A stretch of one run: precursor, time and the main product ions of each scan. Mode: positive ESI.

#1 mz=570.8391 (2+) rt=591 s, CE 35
994.7077 59
887.6589 81
859.6929 70
858.6892 197
857.6467 452
759.5133 72
729.5269 95
622.4919 84
563.1304 192
562.2720 999
553.2484 68
519.4720 102
498.1398 188
490.1216 79
489.1218 704
364.3849 64
284.2372 117
254.1898 54

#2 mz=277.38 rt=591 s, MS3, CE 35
270.4118 999
268.7929 32
268.0952 24
266.2474 111
260.4135 42
254.1067 29
251.2253 74
234.7486 66

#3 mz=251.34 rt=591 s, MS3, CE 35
242.7375 125
236.2582 24
232.0773 108
231.0672 999
212.3537 22
195.0670 46
194.0522 82
157.1294 82

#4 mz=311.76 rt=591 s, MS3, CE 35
303.7988 164
303.0575 999
294.2025 442
284.1436 305
280.2684 281
277.3853 41
268.2223 35
266.1397 42
248.9221 52
247.7126 40
231.2217 114
212.1385 48
210.9746 337
183.1752 202
146.9888 387
137.9049 33
129.9899 203
129.1111 73

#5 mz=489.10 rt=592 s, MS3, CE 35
481.1796 119
480.1729 511
459.3661 343
458.2853 27
363.3021 40
362.5027 44
347.3893 21
345.2175 48
232.1951 184
231.1517 999
203.0578 33
188.8576 31

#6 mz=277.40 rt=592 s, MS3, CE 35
270.3472 999
260.3665 45
251.2542 106
234.6625 25
174.0319 21

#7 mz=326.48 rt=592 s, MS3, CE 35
309.2846 28
302.0482 27
299.7261 27
298.3637 999
273.3393 20
271.2810 39
260.9297 43
260.0735 139
255.5019 28
254.2749 20
251.3665 337
238.3387 64
231.2052 369
229.8450 579
182.7152 27

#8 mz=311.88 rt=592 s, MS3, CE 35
303.7422 230
303.1067 999
294.4768 509
285.2352 108
284.1566 448
281.2078 82
280.4717 122
267.6171 36
266.3515 104
247.3070 103
242.0112 36
231.0393 40
211.0518 455
183.1657 350
147.0728 446
130.0481 67
129.1167 32

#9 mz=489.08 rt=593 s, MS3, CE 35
481.3141 112
480.3018 861
472.5739 55
468.4211 33
459.6241 160
458.2900 47
425.4013 88
411.7785 32
364.4845 21
363.0356 32
280.4647 39
248.3604 30
232.0451 193
231.1556 999
186.8233 51

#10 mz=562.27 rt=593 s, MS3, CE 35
554.1111 240
553.2917 863
545.0070 171
544.1231 175
525.4816 203
502.5018 76
501.3853 130
498.0242 240
489.1230 973
484.7917 219
480.1908 692
475.3189 102
459.5120 71
420.8439 127
365.3770 231
364.3065 999
346.4440 64
253.1885 66

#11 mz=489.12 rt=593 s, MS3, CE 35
481.0208 144
480.2701 479
459.3838 121
458.3451 112
450.9851 41
411.2413 35
382.3979 28
362.5737 22
356.1851 45
232.3746 36
231.0573 999
203.0490 30
157.1119 70

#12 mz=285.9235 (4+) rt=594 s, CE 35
382.3602 172
380.4886 212
338.4943 669
332.4830 290
326.3900 684
312.3304 132
311.7169 633
303.1420 94
291.1166 143
277.4022 999
274.8246 201
270.4281 202
260.1164 114
253.9612 544
251.3729 509
234.6462 374
231.1360 94
147.0038 102

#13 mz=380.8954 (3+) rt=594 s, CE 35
622.4609 153
520.5031 113
519.4067 438
507.2747 206
501.4167 68
498.1910 200
489.0762 728
429.5219 134
371.5819 112
369.5398 268
365.4542 102
364.3352 65
360.2007 66
311.8609 999
284.1849 60
251.2612 184
231.0955 60
146.9902 52

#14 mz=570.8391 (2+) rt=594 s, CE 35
887.7200 108
859.7643 56
858.6658 230
857.6729 459
730.5814 49
729.4898 146
622.4139 98
563.0767 302
562.2165 999
553.2297 89
519.5099 116
498.9918 58
498.1785 237
489.6757 406
488.9135 440
480.4091 73
284.1982 171
254.2859 69

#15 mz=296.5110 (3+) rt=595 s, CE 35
458.4316 50
412.3653 58
380.4770 385
372.3875 66
371.6617 192
362.6146 99
354.0261 158
339.9372 34
312.4094 55
311.7444 205
290.9419 999
285.3252 504
280.7458 37
279.4341 126
276.0695 64
249.1896 71
216.3972 60
147.0202 61

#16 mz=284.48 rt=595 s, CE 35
278.2685 47
269.3262 141
267.1325 21
266.1447 246
253.1263 131
249.1793 69
244.2525 999
235.1140 148
228.2260 35
183.0344 66
169.0740 47
156.0889 30
146.9819 28
109.9070 31

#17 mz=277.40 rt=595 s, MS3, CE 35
270.3344 999
266.1160 55
260.3401 44
251.3748 227
234.5897 77
233.1416 53

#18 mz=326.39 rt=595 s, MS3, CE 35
298.2901 553
289.5712 74
271.3320 56
260.1743 191
254.0508 54
251.2612 999
248.3239 33
231.1859 134
229.8153 545
129.2233 42

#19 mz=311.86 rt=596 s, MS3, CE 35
303.8716 68
303.1407 999
294.3219 618
284.1698 236
280.2015 109
266.2186 86
239.2963 57
231.1425 38
229.8741 76
224.7389 78
210.9646 450
184.1032 108
183.0735 424
148.0403 65
147.0446 450
129.9362 161
129.1450 32
101.0329 160

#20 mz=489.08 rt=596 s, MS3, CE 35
480.9588 286
480.1425 672
476.1650 109
475.3412 40
459.8846 61
458.4422 177
420.5258 34
412.5127 36
382.5813 31
362.4843 20
323.3703 52
232.0669 157
231.1393 999

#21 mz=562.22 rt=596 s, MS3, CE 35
554.1675 300
553.4633 796
545.4310 52
544.3146 188
532.8293 61
525.2595 49
501.4483 93
498.1025 233
489.0500 692
484.9717 144
481.1354 48
480.2803 995
458.2141 199
412.4005 106
365.3708 107
364.3043 999
284.1147 165
249.3447 63

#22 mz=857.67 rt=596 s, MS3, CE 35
841.6502 278
840.6005 999
839.6235 676
823.9958 20
816.6182 38
798.3887 23
702.3140 53
701.4214 55
561.5389 21
519.2979 27
459.6621 36
458.4708 46
375.9734 23
365.4810 28

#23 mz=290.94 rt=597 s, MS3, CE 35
285.6923 38
285.0201 605
280.2770 61
279.2066 999
275.9127 248
270.1095 273
267.1407 73
253.8081 48
249.2218 500
247.9849 141
231.1030 30
216.1440 440
198.3282 66
146.9368 171
130.1272 71
129.0419 36
101.0767 30
83.9973 35

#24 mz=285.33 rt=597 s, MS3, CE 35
279.3288 999
270.0610 361
249.2097 70
236.2457 38
231.1541 21
216.2510 73

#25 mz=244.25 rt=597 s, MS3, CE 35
236.2441 75
235.1556 999
221.1675 49
195.7647 97
166.0742 30
110.0129 26

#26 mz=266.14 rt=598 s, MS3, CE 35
249.2758 484
248.2607 999
129.1324 130
125.0809 33
87.2727 32

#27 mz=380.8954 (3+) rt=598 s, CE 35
622.4517 216
541.6321 100
520.4003 133
519.3982 682
507.5304 96
506.9239 194
501.4353 89
498.1821 266
489.9984 94
489.0946 899
429.4966 190
371.3680 104
369.4185 371
365.4719 121
364.3462 71
311.8543 999
251.2761 229
146.9944 75

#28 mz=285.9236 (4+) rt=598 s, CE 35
429.6350 129
382.4265 147
380.4649 206
338.4255 603
332.4839 276
326.4405 785
311.8530 609
303.1644 84
277.3961 999
275.0017 172
270.4231 153
260.2893 130
254.0235 432
251.3370 487
248.1669 106
234.6480 249
231.1224 85
147.0434 87

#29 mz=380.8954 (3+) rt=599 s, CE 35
623.4339 57
622.4620 154
541.6872 107
520.4914 144
519.4182 468
507.1162 183
498.6736 73
497.9568 172
489.1320 818
429.5745 156
371.5871 115
369.4091 278
365.3604 98
311.8438 999
303.2602 50
284.1617 63
251.2772 197
147.0179 72

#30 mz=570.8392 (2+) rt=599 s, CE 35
888.6770 54
887.6374 86
859.7073 70
858.6709 233
857.7003 439
759.4647 79
729.5212 111
622.4262 132
563.6379 47
562.9879 240
562.2184 999
519.4348 109
507.1367 74
498.1038 224
490.0317 111
489.1770 735
364.3801 63
284.1706 105

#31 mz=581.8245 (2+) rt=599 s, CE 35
1006.5820 54
781.5267 29
644.5887 34
573.9996 239
573.2933 999
564.6268 139
560.8420 27
552.5731 68
509.1121 389
504.0202 35
501.1446 33
500.2315 82
495.0660 29
491.4355 30
432.2499 29
385.3444 45
384.7054 49
254.2289 26

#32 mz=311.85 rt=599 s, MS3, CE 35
303.8974 193
303.1128 999
294.3327 330
284.2088 377
281.2974 59
280.5628 172
263.3252 40
249.0183 40
247.7802 322
231.2444 49
230.2672 54
229.6393 36
211.8345 73
211.0914 188
183.0881 262
146.9648 276
130.0268 139
128.8686 38

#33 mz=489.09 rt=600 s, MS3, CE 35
481.0695 119
480.3077 799
467.8977 53
460.7023 26
459.5076 134
458.4202 56
454.3849 57
364.3013 21
362.7435 36
232.2177 98
231.1969 999

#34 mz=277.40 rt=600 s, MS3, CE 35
270.4207 999
259.9758 41
251.7449 62
251.1203 70
234.6064 55

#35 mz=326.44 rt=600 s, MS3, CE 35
320.1763 251
299.8820 27
298.9303 45
298.2883 699
260.2679 121
251.3613 493
242.5723 64
238.2213 223
230.9789 457
229.8914 999
158.0027 75

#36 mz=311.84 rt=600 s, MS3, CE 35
303.2278 999
294.2078 575
289.5717 80
284.2009 413
280.2949 124
249.0427 49
247.7143 92
242.2564 42
238.7608 54
232.1154 35
231.2731 69
212.0124 55
210.9446 351
190.1662 21
183.1994 290
147.0423 357
130.0350 161

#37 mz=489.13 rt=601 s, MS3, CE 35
481.0799 190
480.1789 838
475.3484 29
459.6842 106
425.5819 71
364.4905 22
353.8232 38
323.2697 24
298.5280 50
248.3282 30
233.2012 29
232.0659 225
231.1251 999

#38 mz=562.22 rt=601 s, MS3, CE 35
554.5652 67
553.7665 624
552.8398 121
544.7946 153
525.3763 65
501.6022 100
498.2766 288
490.1045 55
489.1818 610
483.6616 46
480.3266 465
412.6479 53
393.4488 55
366.3636 83
365.3701 228
364.3925 999
347.4161 66
284.2620 137

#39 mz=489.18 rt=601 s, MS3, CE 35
481.4721 83
480.5288 891
459.5204 205
458.3557 64
420.9860 35
382.3959 69
364.1986 20
348.4233 34
232.2352 225
231.1036 999

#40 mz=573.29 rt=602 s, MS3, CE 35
565.0095 943
564.2127 999
556.1829 113
555.3668 113
543.3868 141
538.4982 89
515.6004 83
509.1372 930
501.1163 165
500.2965 874
491.0825 143
487.1450 102
431.6789 206
423.7374 75
384.8513 86
376.9221 125
376.2216 378
364.4846 170

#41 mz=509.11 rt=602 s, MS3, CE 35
500.9644 479
500.1873 999
488.1445 147
479.9324 119
440.4988 47
433.0307 69
432.3129 169
431.0846 619
420.0377 38
419.3632 72
416.9702 45
387.4518 47
384.9938 624
382.9951 50
376.2307 52
359.1586 102
306.8651 71
254.2529 63

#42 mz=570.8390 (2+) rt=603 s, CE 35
887.6605 82
858.7624 197
857.6409 447
839.7336 52
759.5223 86
746.6600 64
729.4807 118
622.5248 126
562.9891 95
562.1934 999
553.4902 99
519.4595 120
506.9738 53
498.1503 197
489.0659 863
480.1926 89
382.4258 56
284.2176 136

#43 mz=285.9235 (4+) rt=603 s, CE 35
458.4410 99
429.4803 115
382.3783 193
380.4865 188
338.5337 722
332.4645 283
326.4134 540
311.8972 767
303.1642 78
296.8159 73
277.4120 999
274.8936 234
270.2910 164
260.3459 164
254.0318 671
251.3157 675
234.6371 379
147.0260 117

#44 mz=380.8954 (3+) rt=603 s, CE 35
622.4080 168
541.6776 86
520.4427 160
519.4286 473
507.0528 232
501.4698 62
498.1666 215
489.1372 679
429.5855 96
371.4445 118
369.3959 194
365.5622 130
364.3477 71
326.6539 61
311.8511 999
303.4099 59
284.3141 66
251.2979 221

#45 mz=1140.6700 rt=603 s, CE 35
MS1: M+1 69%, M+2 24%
1123.7863 999
1122.7451 983
1106.7871 32
1063.0006 25
1012.6552 31
995.9572 27
994.6017 192
977.4791 41
976.6011 31
959.5051 82
950.6476 28
948.5128 28
887.5836 247
841.6185 28
759.4612 27
741.7661 47
622.1023 31
519.5178 48

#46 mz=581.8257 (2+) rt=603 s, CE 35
1006.6673 60
909.8212 34
781.4644 30
644.3933 27
574.0779 152
573.2775 999
564.7159 114
552.2561 59
543.3540 34
509.1392 310
504.1956 27
500.1188 76
495.1605 33
432.2256 37
424.0636 24
385.5010 24
384.7607 68
376.1060 30

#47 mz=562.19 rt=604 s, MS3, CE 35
554.0211 472
553.3470 541
544.3129 59
535.6094 75
527.7205 74
525.4363 135
498.5466 308
497.7803 103
489.0372 935
484.9705 72
483.8773 92
480.1245 735
441.9931 61
412.4529 72
365.1718 113
364.3718 999
347.3052 63
284.2386 254

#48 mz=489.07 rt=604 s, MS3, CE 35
480.7271 261
479.9616 374
459.9993 104
459.3878 152
458.3686 28
426.0397 24
384.4307 26
365.4747 29
357.3588 23
232.2226 206
231.1705 999
163.2171 27

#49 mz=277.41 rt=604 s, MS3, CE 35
270.3247 999
266.3368 112
260.2010 50
252.3206 21
251.3275 232
234.6205 56

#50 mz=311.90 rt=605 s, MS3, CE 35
303.4932 999
294.3496 344
285.1157 159
284.2079 605
266.4279 95
247.5683 48
242.1166 26
211.2419 118
184.0317 200
183.1459 151
155.9850 21
147.0303 219
130.0566 252
129.1070 92
110.0442 21

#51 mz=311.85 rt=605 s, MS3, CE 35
303.8333 216
303.1175 999
294.3590 512
289.3276 57
285.0522 59
284.1304 309
280.1619 29
265.9885 27
247.4285 66
238.7266 82
232.2160 27
231.0727 32
211.1504 305
183.1708 193
146.9865 398
129.9228 90
129.1210 55
101.0177 118

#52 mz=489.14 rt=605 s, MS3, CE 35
481.0957 161
480.1450 493
460.5508 39
459.7251 127
412.3549 21
382.0114 36
232.2155 250
231.1032 999
189.1592 22
157.3134 41

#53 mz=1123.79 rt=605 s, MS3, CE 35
1106.7305 999
1105.7997 440
1095.7712 63
1088.8378 89
1078.6792 61
995.9172 214
994.8385 214
977.7180 958
976.6431 146
959.5159 250
949.6639 525
934.0359 66
887.8254 72
840.7334 128
824.5530 150
820.3883 87
741.7098 103
622.1591 79

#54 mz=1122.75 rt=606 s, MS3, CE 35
1106.6838 99
1105.7487 999
1104.7903 230
1088.8419 108
1087.4869 132
1062.6299 86
994.6129 220
976.6241 878
958.6008 217
948.7357 358
941.6793 73
932.8242 82
759.6512 310
741.5421 322
622.5889 95
525.4580 90
458.3858 123
364.4303 127

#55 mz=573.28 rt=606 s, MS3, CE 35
565.6066 102
565.0023 747
564.3795 999
555.7799 194
552.2140 112
543.4794 162
509.0340 871
501.0936 216
500.1608 800
491.3286 100
486.6364 181
432.1169 190
431.2021 118
424.1880 168
384.8509 128
376.5381 318
364.2971 120
347.2458 88

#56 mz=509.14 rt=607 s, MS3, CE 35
500.9654 376
500.2164 999
488.2673 175
479.8823 97
479.2684 45
470.9231 31
458.3723 42
451.8849 28
445.4763 34
432.6903 42
431.9008 144
431.0979 157
422.8157 32
422.1681 48
419.1437 59
385.0853 539
362.6131 29
354.3789 42

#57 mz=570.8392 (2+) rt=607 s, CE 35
994.6867 76
887.4973 73
858.7137 199
857.6394 599
759.4745 93
729.5156 164
622.4589 140
563.0920 89
562.2242 999
553.6378 81
519.3746 166
506.9827 76
498.1407 216
489.1758 961
480.2405 86
382.3328 59
364.3234 64
284.1109 150

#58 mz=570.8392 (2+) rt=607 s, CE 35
887.6063 66
858.6606 226
857.6352 495
759.5279 99
730.6003 69
729.5471 112
622.4804 92
563.1718 185
562.2343 999
519.4462 137
498.6724 92
497.9596 161
489.9385 57
489.0676 837
412.3577 66
382.3983 51
364.3860 72
284.1591 146

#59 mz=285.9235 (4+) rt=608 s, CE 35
429.5310 98
412.3116 80
382.3912 134
380.4270 155
338.4608 661
332.4088 234
326.4242 714
311.8917 573
277.4141 999
274.9473 136
270.3823 149
260.1877 100
254.0247 455
251.3346 498
234.6851 205
231.1987 74
229.8581 78
146.9952 102

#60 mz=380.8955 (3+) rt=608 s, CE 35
622.3978 169
541.5187 74
520.4014 180
519.4181 516
507.0743 220
498.0593 162
489.6396 280
488.9761 555
429.4519 183
371.3870 92
369.3654 228
365.4346 93
360.1931 98
338.3875 68
311.8828 999
303.1866 90
251.2859 160
146.9663 69

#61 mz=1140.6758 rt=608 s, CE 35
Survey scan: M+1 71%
1123.7517 637
1122.7673 999
1106.7905 47
1105.5649 59
1081.6558 26
1080.7166 21
1012.8362 35
994.8003 223
984.6145 46
977.7168 44
976.6761 61
966.7119 43
887.5834 157
857.6526 22
841.7865 20
759.6489 41
741.4212 40

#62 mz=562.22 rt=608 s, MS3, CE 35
554.0934 253
553.3338 624
545.7045 61
545.0379 128
525.6369 94
501.2614 128
498.2565 106
489.0406 373
485.1370 75
480.2916 667
466.7612 64
458.2715 79
365.3847 130
364.4084 999
339.3372 69
284.0500 95
267.1149 60
266.0725 95

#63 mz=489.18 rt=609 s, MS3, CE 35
481.0009 174
480.2324 548
472.2568 53
459.6114 137
458.2898 50
411.0883 48
365.9746 23
247.9487 28
232.1944 97
231.1056 999
186.1567 21

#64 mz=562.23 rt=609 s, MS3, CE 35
553.5478 618
545.4705 56
544.6490 180
525.3819 93
519.4088 88
501.5063 64
498.2590 190
488.9917 584
484.3849 63
480.6589 425
479.9041 224
458.5074 86
412.5739 43
365.2710 123
364.3622 999
284.2110 102
266.2851 60
249.2547 74

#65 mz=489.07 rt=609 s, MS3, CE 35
481.7788 23
481.0551 190
480.3244 404
469.1718 55
460.2715 47
459.3275 75
458.3148 93
455.3777 24
426.3993 65
420.7057 46
411.6552 20
382.2998 25
254.1670 22
232.1243 50
231.1785 999
157.0056 40

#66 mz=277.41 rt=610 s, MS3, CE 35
270.2420 999
266.2314 57
260.3624 36
251.2557 174
234.6809 24
173.8060 26

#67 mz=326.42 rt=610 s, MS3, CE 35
320.7200 215
298.3519 567
260.2831 26
255.2846 40
254.2612 232
251.2794 258
248.0995 58
238.3421 89
231.0182 100
230.4095 84
229.6603 999
140.0878 30
137.8197 134
128.9351 39
110.1881 72

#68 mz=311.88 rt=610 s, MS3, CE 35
303.9769 164
303.1779 999
294.1396 397
289.5210 102
285.3199 54
284.1675 488
280.0754 199
266.1867 89
248.9645 89
248.2036 47
247.1908 79
231.0891 87
212.1576 72
211.1311 319
184.0801 37
183.1089 224
146.9716 262
130.0332 130

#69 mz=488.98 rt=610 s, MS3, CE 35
481.1302 149
480.4292 737
474.3770 32
460.3575 31
459.7191 93
458.4083 92
425.4763 73
382.2730 33
373.9189 37
365.4189 36
347.4066 98
339.4532 38
232.1603 96
231.0841 999

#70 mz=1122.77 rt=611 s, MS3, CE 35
1106.6548 197
1105.5597 949
1080.8651 135
1063.8271 115
1062.6306 116
994.5952 97
977.6464 98
976.7009 999
958.5516 265
948.8657 173
932.7366 183
839.8468 82
759.3588 421
741.6036 971
723.6383 90
525.4351 115
364.4350 110
330.4069 126

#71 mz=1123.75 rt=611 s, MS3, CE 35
1106.7625 999
1105.6501 707
1078.8115 72
995.7806 232
994.7527 168
984.8424 79
977.6786 615
976.9375 180
959.6801 373
949.6342 221
933.8844 146
887.7484 186
881.6687 75
871.1011 88
741.7313 73
712.8932 94
684.7815 183
613.3300 70

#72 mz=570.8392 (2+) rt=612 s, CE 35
887.6548 70
858.6828 195
857.6755 580
759.5138 106
746.7278 65
729.5264 116
622.4561 119
563.0645 127
562.2057 999
553.6747 99
519.4715 130
506.8932 59
498.0095 199
489.0909 848
480.3433 61
382.3630 61
364.3365 86
284.1819 119

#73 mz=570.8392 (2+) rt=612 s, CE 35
994.7068 57
887.6666 80
858.6641 228
857.6282 483
759.5526 76
729.5562 101
622.4650 104
563.0544 250
562.2441 999
553.4857 95
519.4703 111
507.0264 90
498.0699 187
489.9733 101
489.1440 811
364.2604 45
284.2205 122
231.2225 51

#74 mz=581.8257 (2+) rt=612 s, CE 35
1007.7442 35
1006.7947 46
909.6682 52
644.4871 30
573.5891 999
572.9730 464
565.1212 79
564.2918 108
552.1955 72
518.2458 29
509.1370 414
503.9020 40
501.0907 38
500.2040 151
495.1287 49
491.5121 36
432.1349 31
384.9921 68

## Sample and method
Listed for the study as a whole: food metagenome, blank sample
MS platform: LTQ-FT (Thermo Fisher Scientific)
This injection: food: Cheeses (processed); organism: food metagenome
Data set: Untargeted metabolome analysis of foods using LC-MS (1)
